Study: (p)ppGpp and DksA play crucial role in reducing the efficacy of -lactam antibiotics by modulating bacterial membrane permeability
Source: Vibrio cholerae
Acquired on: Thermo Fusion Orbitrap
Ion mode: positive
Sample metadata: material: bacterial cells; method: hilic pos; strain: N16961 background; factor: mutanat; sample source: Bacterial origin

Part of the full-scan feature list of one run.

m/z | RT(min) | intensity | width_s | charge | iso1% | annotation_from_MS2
332.2796 | 1.25 | 7.7e4 | 5 | - | - |
744.5537 | 1.28 | 4.6e5 | 5 | 1 | 43 |
754.4783 | 1.28 | 3.8e5 | 9 | - | - |
730.5381 | 1.28 | 2.5e5 | 7 | 1 | 41 | PE 35:2, C40H76NO8P [M+H]+
529.3848 | 1.28 | 7.2e4 | 9 | - | - |
690.5069 | 1.31 | 1.2e7 | 9 | 1 | 40 |
716.5227 | 1.31 | 6.5e6 | 7 | 1 | 43 | PE 34:2, C39H74NO8P [M+H]+
688.4915 | 1.31 | 4.5e6 | 7 | 1 | 42 |
290.2690 | 1.34 | 4.1e6 | 7 | - | - | C16H36NO3+
662.4755 | 1.34 | 1.4e6 | 7 | 1 | 38 |
664.4914 | 1.34 | 1.3e6 | 7 | 1 | 37 |
485.3586 | 1.34 | 1.0e6 | 9 | 1 | 27 | C26H49N2O6+
243.1829 | 1.34 | 6.4e5 | 7 | 2 | 26 |
328.2595 | 1.34 | 4.4e5 | 5 | - | - | C17H34N3O3+
215.1754 | 1.34 | 3.4e5 | 5 | - | - | C11H23N2O2+
371.3268 | 1.34 | 3.0e5 | 5 | - | - | Myristamidopropyl betaine, C21H43N2O3 [M]+
399.3581 | 1.34 | 2.6e5 | 5 | - | - |
441.3435 | 1.34 | 2.0e5 | 5 | - | - | C23H45N4O4+
351.2490 | 1.34 | 1.9e5 | 7 | - | - |
660.4596 | 1.34 | 1.6e5 | 7 | 1 | 39 | PE 30:2, C35H66NO8P [M+H]+
521.3352 | 1.34 | 1.6e5 | 7 | 1 | 26 |
726.4468 | 1.34 | 1.4e5 | 7 | - | - |
636.4599 | 1.34 | 1.3e5 | 7 | - | - | PE 28:0, C33H66NO8P [M+H]+
273.2286 | 1.34 | 9.9e4 | 7 | - | - |
346.2224 | 1.34 | 9.5e4 | 7 | - | - |
386.3126 | 1.34 | 9.3e4 | 5 | - | - |
706.5019 | 1.34 | 8.5e4 | 5 | 1 | 42 |
585.3746 | 1.34 | 7.7e4 | 7 | - | - |
274.2741 | 1.37 | 4.0e6 | 7 | 1 | 18 |
452.2772 | 1.37 | 2.9e6 | 7 | 1 | 22 | LPE 16:1, C21H42NO7P [M+H]+
454.2927 | 1.37 | 1.5e6 | 7 | 1 | 24 |
302.3054 | 1.37 | 1.4e6 | 7 | 1 | 19 |
480.3084 | 1.37 | 8.9e5 | 7 | 1 | 23 | LPE 18:1, C23H46NO7P [M+H]+
330.3366 | 1.37 | 8.1e5 | 7 | 1 | 21 | C20H44NO2+
343.2955 | 1.37 | 5.7e5 | 5 | 1 | 20 | Lauramidopropyl betaine, C19H38N2O3 [M+H]+
304.2482 | 1.37 | 4.1e5 | 7 | - | - |
318.3003 | 1.37 | 3.8e5 | 7 | 1 | 20 |
358.3679 | 1.37 | 3.1e5 | 7 | - | - |
426.2614 | 1.37 | 3.1e5 | 7 | - | - |
356.3522 | 1.37 | 2.8e5 | 7 | 1 | 22 |
306.2638 | 1.37 | 2.3e5 | 7 | - | - | C16H36NO4+
490.2329 | 1.37 | 1.7e5 | 5 | - | - |
337.1048 | 1.37 | 1.3e5 | 7 | - | - |
388.2540 | 1.37 | 1.3e5 | 7 | - | - |
432.2803 | 1.37 | 1.3e5 | 7 | - | - |
346.3315 | 1.37 | 1.2e5 | 7 | 1 | 22 |
476.3065 | 1.37 | 1.2e5 | 7 | - | - |
581.2395 | 1.37 | 1.1e5 | 7 | - | - |
344.2279 | 1.37 | 1.1e5 | 11 | - | - |
584.3563 | 1.37 | 9.6e4 | 5 | 2 | 50 |
520.3326 | 1.37 | 9.5e4 | 7 | - | - |
564.3588 | 1.37 | 8.1e4 | 7 | - | - |
492.2486 | 1.37 | 7.7e4 | 5 | - | - |
650.3958 | 1.37 | 7.4e4 | 7 | - | - |
329.2435 | 1.37 | 7.1e4 | 7 | - | - |
540.3300 | 1.37 | 6.8e4 | 5 | 2 | 42 |
554.4275 | 1.37 | 6.1e4 | 7 | - | - |
562.3432 | 1.37 | 6.1e4 | 7 | - | - |
700.4309 | 1.37 | 5.9e4 | 9 | 1 | 39 |
409.1834 | 1.37 | 5.9e4 | 7 | - | - |
300.2017 | 1.40 | 6.8e4 | 16 | - | - |
340.2596 | 1.43 | 6.5e6 | 18 | 1 | 20 | C18H34N3O3+
453.3437 | 1.43 | 3.7e6 | 14 | 1 | 26 | C24H45N4O4+
378.2154 | 1.43 | 1.7e6 | 14 | 1 | 18 |
566.4275 | 1.43 | 1.4e6 | 11 | 1 | 32 |
491.2994 | 1.43 | 1.3e6 | 11 | 1 | 25 |
398.3126 | 1.43 | 1.2e6 | 11 | 1 | 21 | C20H40N5O3+
511.3965 | 1.43 | 4.6e5 | 11 | 1 | 29 |
604.3833 | 1.43 | 4.0e5 | 9 | 1 | 34 |
470.3700 | 1.43 | 3.5e5 | 14 | 1 | 27 |
385.3173 | 1.43 | 2.4e5 | 18 | 1 | 20 |
357.2860 | 1.43 | 1.7e5 | 19 | 1 | 20 | C18H37N4O3+
624.4805 | 1.43 | 1.7e5 | 9 | 1 | 37 |
588.4094 | 1.43 | 1.3e5 | 9 | 1 | 31 |
583.4540 | 1.43 | 1.2e5 | 12 | 1 | 30 |
498.4013 | 1.43 | 8.6e4 | 18 | 1 | 27 |
181.0284 | 1.43 | 6.1e4 | 21 | - | - |
140.0019 | 1.43 | 6.1e4 | 21 | - | - |
227.1755 | 1.46 | 5.8e6 | 16 | 1 | 13 | C12H23N2O2+
285.2286 | 1.46 | 2.3e6 | 14 | 1 | 15 |
265.1314 | 1.46 | 1.5e6 | 16 | 1 | 13 |
362.2414 | 1.46 | 3.1e5 | 12 | 1 | 20 |
475.3254 | 1.46 | 2.9e5 | 11 | 1 | 25 | C24H44N4NaO4+
249.1573 | 1.46 | 1.7e5 | 14 | 1 | 13 |
272.2332 | 1.46 | 1.1e5 | 18 | 1 | 14 |
146.0812 | 1.46 | 7.4e4 | 12 | - | - |
195.1227 | 1.46 | 5.8e4 | 18 | - | - |
679.5114 | 1.46 | 5.7e4 | 11 | 1 | 42 |
298.0970 | 1.49 | 1.3e6 | 25 | - | - | 5'-methylthioadenosine, C11H15N5O3S [M+H]+
136.9402 | 1.49 | 1.1e5 | 23 | - | - |
300.0927 | 1.52 | 6.1e4 | 23 | - | - |
123.0554 | 1.55 | 1.6e6 | 16 | 1 | 6 | Nicotinamide, C6H6N2O [M+H]+
112.8958 | 1.61 | 2.0e5 | 21 | - | - |
114.8928 | 1.64 | 6.7e4 | 21 | - | - |
299.1002 | 1.67 | 1.6e5 | 25 | 1 | 3 |
241.1547 | 1.67 | 9.5e4 | 18 | 1 | 11 | C12H21N2O3+
358.3680 | 1.67 | 6.4e4 | 11 | 1 | 21 |
356.3524 | 1.67 | 6.3e4 | 11 | 1 | 30 |
330.3367 | 1.70 | 2.8e5 | 9 | 1 | 22 | C20H44NO2+
79.0214 | 1.70 | 8.3e4 | 16 | - | - |
